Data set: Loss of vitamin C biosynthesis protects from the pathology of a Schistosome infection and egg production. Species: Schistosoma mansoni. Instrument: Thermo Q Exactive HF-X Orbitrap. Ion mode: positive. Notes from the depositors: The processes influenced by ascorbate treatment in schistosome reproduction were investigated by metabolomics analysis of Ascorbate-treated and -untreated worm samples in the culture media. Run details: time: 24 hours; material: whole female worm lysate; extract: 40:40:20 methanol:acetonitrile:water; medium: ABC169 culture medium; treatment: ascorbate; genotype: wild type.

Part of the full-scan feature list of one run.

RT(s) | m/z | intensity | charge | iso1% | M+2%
776 | 175.115 | 2.7e5 | - | - | -
776 | 133.060 | 6.8e4 | - | - | -
776 | 156.113 | 4.5e4 | - | - | -
776 | 118.090 | 4.2e4 | - | - | -
778 | 274.993 | 5.4e4 | - | - | -
778 | 165.065 | 5.0e4 | - | - | -
778 | 388.127 | 4.9e4 | - | - | -
779 | 194.081 | 7.6e4 | - | - | -
779 | 150.058 | 5.9e4 | - | - | -
779 | 128.107 | 4.2e4 | - | - | -
780 | 104.070 | 1.8e6 | - | - | -
780 | 182.081 | 1.1e5 | - | - | -
780 | 175.125 | 9.1e4 | - | - | -
780 | 158.153 | 6.0e4 | - | - | -
781 | 175.126 | 6.7e4 | - | - | -
781 | 83.049 | 4.8e4 | - | - | -
781 | 107.060 | 4.7e4 | - | - | -
781 | 158.117 | 4.2e4 | - | - | -
782 | 311.944 | 8.2e4 | - | - | -
782 | 87.092 | 7.8e4 | - | - | -
782 | 393.947 | 7.3e4 | - | - | -
782 | 138.066 | 6.7e4 | - | - | -
782 | 96.922 | 4.9e4 | - | - | -
783 | 106.050 | 2.4e5 | - | - | -
783 | 158.081 | 7.5e4 | - | - | -
783 | 448.117 | 5.4e4 | - | - | -
783 | 153.065 | 5.4e4 | - | - | -
785 | 151.096 | 5.4e4 | - | - | -
786 | 90.055 | 1.6e6 | 1 | 2 | -
786 | 204.086 | 7.3e4 | - | - | -
786 | 199.001 | 6.1e4 | - | - | -
786 | 222.055 | 4.5e4 | - | - | -
788 | 104.107 | 1.1e6 | - | - | -
788 | 239.105 | 8.1e5 | - | - | -
788 | 194.117 | 4.0e5 | - | - | -
788 | 189.134 | 3.4e5 | - | - | -
788 | 124.087 | 2.5e5 | - | - | -
788 | 225.397 | 2.0e5 | - | - | -
788 | 170.092 | 1.7e5 | - | - | -
788 | 127.050 | 1.6e5 | - | - | -
